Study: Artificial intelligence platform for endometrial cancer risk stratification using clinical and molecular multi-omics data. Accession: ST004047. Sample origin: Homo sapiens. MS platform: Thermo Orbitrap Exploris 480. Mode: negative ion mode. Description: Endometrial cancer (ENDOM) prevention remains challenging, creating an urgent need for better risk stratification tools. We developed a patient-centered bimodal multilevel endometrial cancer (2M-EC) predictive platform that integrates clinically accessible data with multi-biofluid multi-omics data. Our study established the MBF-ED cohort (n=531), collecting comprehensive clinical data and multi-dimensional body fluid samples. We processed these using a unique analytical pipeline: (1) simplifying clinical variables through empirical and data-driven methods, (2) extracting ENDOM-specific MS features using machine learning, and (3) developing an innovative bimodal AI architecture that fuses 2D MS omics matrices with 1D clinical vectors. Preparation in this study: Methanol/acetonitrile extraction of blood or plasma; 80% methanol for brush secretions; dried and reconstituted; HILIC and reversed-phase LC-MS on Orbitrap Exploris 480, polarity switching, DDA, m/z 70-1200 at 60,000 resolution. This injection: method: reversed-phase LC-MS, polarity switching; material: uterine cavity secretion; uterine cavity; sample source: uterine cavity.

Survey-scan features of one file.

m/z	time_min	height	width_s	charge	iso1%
1086.808	9.08	3.0e6	5	1	82
385.235	9.08	2.3e6	5	-	-
299.259	9.08	2.1e6	4	-	-
504.273	9.08	2.0e6	5	-	-
580.233	9.08	1.3e6	5	-	-
469.353	9.08	1.2e6	7	-	-
337.184	9.08	1.2e6	9	-	-
645.304	9.09	1.5e6	3	-	-
1010.778	9.09	1.4e6	8	-	-
209.095	9.09	1.2e6	3	-	-
471.251	9.11	1.8e6	3	-	-
1078.780	9.11	1.5e6	4	-	-
546.283	9.12	4.6e6	5	1	36
457.353	9.12	3.1e6	3	-	-
570.283	9.12	2.5e6	6	-	-
824.580	9.12	2.0e6	10	-	-
389.290	9.12	1.8e6	3	-	-
439.225	9.12	1.8e6	3	-	-
1082.744	9.12	1.5e6	5	1	84
312.254	9.12	1.3e6	3	-	-
90.732	9.12	8.7e5	3	-	-
769.557	9.13	2.3e6	16	-	-
793.533	9.13	1.1e6	7	-	-
202.939	9.13	9.3e5	3	-	-
850.595	9.13	7.5e5	3	-	-
399.327	9.14	3.5e6	3	-	-
328.232	9.14	3.3e6	4	-	-
433.236	9.14	2.0e6	8	-	-
353.342	9.14	1.6e6	8	-	-
183.012	9.14	1.5e6	7	-	-
485.282	9.14	1.5e6	5	-	-
417.301	9.14	1.2e6	5	-	-
451.343	9.14	1.0e6	14	-	-
368.280	9.15	2.2e6	4	-	-
520.409	9.15	1.6e6	37	-	-
441.358	9.15	1.2e6	7	-	-
221.155	9.15	1.1e6	8	-	-
843.549	9.15	9.6e5	5	-	-
280.125	9.15	9.3e5	6	-	-
361.236	9.16	2.3e6	5	-	-
364.210	9.16	1.7e6	4	-	-
70.060	9.16	1.2e6	3	-	-
827.554	9.16	1.1e6	8	-	-
134.047	9.16	6.8e5	11	-	-
116.921	9.17	3.8e6	14	-	-
589.447	9.17	2.5e6	7	-	-
1112.825	9.17	1.8e6	4	1	78
236.105	9.17	9.8e5	14	-	-
291.200	9.17	8.9e5	7	-	-
277.181	9.17	8.3e5	9	-	-
200.859	9.17	8.2e5	18	-	-
511.400	9.18	2.0e6	5	-	-
315.254	9.18	1.9e6	5	-	-
518.393	9.18	1.8e6	22	-	-
447.252	9.19	4.4e6	4	1	31
557.289	9.19	2.4e6	3	1	51
533.288	9.19	1.5e6	3	-	-
653.301	9.19	1.2e6	3	-	-
492.346	9.19	7.6e5	3	-	-
453.358	9.20	2.7e6	7	-	-
395.317	9.20	1.6e6	8	-	-
415.225	9.20	1.6e6	3	-	-
332.226	9.20	1.5e6	4	-	-
452.278	9.20	1.4e6	4	-	-
323.259	9.20	1.4e6	4	-	-
828.573	9.20	1.3e6	11	-	-
485.385	9.20	1.2e6	3	-	-
407.317	9.20	1.1e6	13	-	-
840.576	9.20	1.1e6	5	-	-
411.311	9.20	7.1e5	3	-	-
766.538	9.20	6.3e5	11	-	-
90.732	9.20	5.9e5	13	-	-
570.172	9.20	5.4e5	12	-	-
459.327	9.22	1.9e6	7	-	-
285.259	9.22	1.4e6	3	-	-
349.205	9.22	1.1e6	3	-	-
213.186	9.22	7.5e5	13	-	-
296.259	9.22	6.7e5	3	-	-
878.591	9.22	6.6e5	5	-	-
1086.808	9.22	5.9e5	3	-	-
116.921	9.23	4.0e6	3	-	-
892.606	9.23	3.3e6	14	1	63
554.312	9.23	9.4e5	4	-	-
455.374	9.23	9.3e5	3	-	-
467.315	9.23	8.6e5	5	-	-
166.994	9.23	4.5e5	11	-	-
353.306	9.24	4.1e6	3	1	23
363.184	9.24	2.5e6	3	-	-
403.264	9.24	1.9e6	4	-	-
471.348	9.24	1.4e6	15	1	46
998.778	9.24	1.2e6	3	-	-
459.348	9.24	1.0e6	5	-	-
412.285	9.24	9.2e5	3	-	-
461.327	9.24	8.7e5	4	-	-
508.327	9.24	8.5e5	3	-	-
469.389	9.24	7.6e5	3	-	-
866.591	9.24	6.5e5	12	-	-
562.492	9.24	5.8e5	5	-	-
825.583	9.24	5.5e5	5	-	-
548.440	9.24	5.4e5	6	-	-
236.930	9.24	5.1e5	13	-	-
916.537	9.24	5.0e5	13	-	-
630.156	9.24	4.5e5	7	-	-
265.155	9.24	4.4e5	4	-	-
621.304	9.25	4.7e6	4	-	-
647.320	9.25	4.2e6	3	1	31
895.580	9.25	1.7e6	19	1	67
494.361	9.25	1.2e6	4	1	36
481.353	9.25	9.4e5	6	-	-
100.936	9.25	9.4e5	7	-	-
401.342	9.25	9.1e5	9	-	-
116.080	9.25	7.7e5	18	-	-
479.374	9.25	7.7e5	12	-	-
1024.793	9.25	7.4e5	3	-	-
279.614	9.25	7.1e5	11	-	-
254.623	9.25	6.1e5	11	-	-
770.562	9.25	5.3e5	7	-	-
118.993	9.25	4.5e5	13	-	-
1088.824	9.26	8.3e5	4	1	71
387.251	9.26	7.6e5	3	-	-
568.398	9.26	6.6e5	3	-	-
317.248	9.26	5.6e5	6	-	-
397.227	9.26	5.4e5	7	-	-
565.447	9.27	1.6e6	8	-	-
356.227	9.27	5.2e5	3	-	-
299.259	9.28	3.8e6	4	1	19
285.243	9.28	3.3e6	4	1	14
515.374	9.28	1.1e6	7	1	48
564.240	9.28	1.0e6	3	-	-
607.458	9.28	8.5e5	12	-	-
600.410	9.28	6.5e5	4	-	-
490.330	9.29	4.5e6	4	1	25
116.921	9.29	4.3e6	5	-	-
509.384	9.29	2.6e6	7	1	43
295.228	9.29	2.0e6	7	1	23
409.236	9.29	1.0e6	4	-	-
268.204	9.29	8.5e5	3	-	-
171.139	9.29	8.4e5	13	-	-
223.028	9.29	8.4e5	9	-	-
165.041	9.29	8.1e5	3	-	-
499.364	9.29	7.8e5	3	-	-
478.293	9.29	7.4e5	3	-	-
559.398	9.29	6.9e5	3	-	-
131.071	9.29	4.4e5	13	-	-
117.929	9.30	2.3e6	21	-	-
618.326	9.30	8.7e5	3	-	-
311.295	9.30	7.7e5	11	-	-
590.450	9.30	6.0e5	17	-	-
205.160	9.30	5.8e5	13	-	-
636.447	9.30	4.8e5	3	-	-
883.534	9.31	1.7e6	18	1	48
341.269	9.31	1.3e6	4	-	-
449.324	9.31	1.1e6	4	-	-
325.274	9.31	1.1e6	3	-	-
386.327	9.31	9.3e5	3	-	-
473.267	9.31	6.8e5	4	-	-
466.330	9.33	3.2e6	3	1	29
559.304	9.33	2.0e6	4	1	35
389.342	9.33	9.3e5	4	-	-
358.242	9.33	7.5e5	5	-	-
399.348	9.33	6.6e5	3	-	-
563.431	9.33	6.2e5	13	-	-
343.228	9.33	5.3e5	4	-	-
869.563	9.33	5.1e5	12	-	-
220.935	9.33	5.0e5	9	-	-
194.883	9.33	4.9e5	13	-	-
1096.761	9.34	1.4e6	5	1	80
183.012	9.34	1.4e6	7	-	-
516.346	9.34	9.4e5	3	-	-
393.374	9.34	6.3e5	10	-	-
341.306	9.34	6.0e5	3	-	-
239.587	9.34	5.6e5	13	-	-
566.450	9.34	5.6e5	11	-	-
544.267	9.34	5.5e5	12	-	-
1122.776	9.34	4.9e5	5	-	-
342.000	9.34	4.4e5	12	-	-
857.518	9.35	4.7e6	12	1	50
433.332	9.35	3.6e6	5	1	37
293.248	9.35	2.6e6	4	-	-
417.210	9.35	1.5e6	8	-	-
1088.826	9.35	1.5e6	3	1	65
513.416	9.35	1.5e6	3	-	-
383.316	9.35	1.2e6	3	-	-
307.195	9.35	1.1e6	4	-	-
280.622	9.35	8.7e5	4	-	-
301.265	9.35	8.3e5	4	-	-
225.070	9.35	7.5e5	14	-	-
241.072	9.35	6.5e5	9	-	-
556.304	9.35	6.4e5	3	-	-
441.358	9.35	6.1e5	7	-	-
645.389	9.35	6.1e5	3	-	-
84.801	9.35	5.9e5	4	-	-
489.358	9.36	1.9e6	5	1	41
409.332	9.36	1.2e6	10	1	35
437.327	9.36	1.1e6	6	-	-
367.358	9.36	9.0e5	7	-	-
100.929	9.36	6.1e5	7	-	-
231.059	9.36	5.8e5	7	-	-
353.306	9.36	4.8e5	4	-	-
492.344	9.36	4.7e5	7	-	-
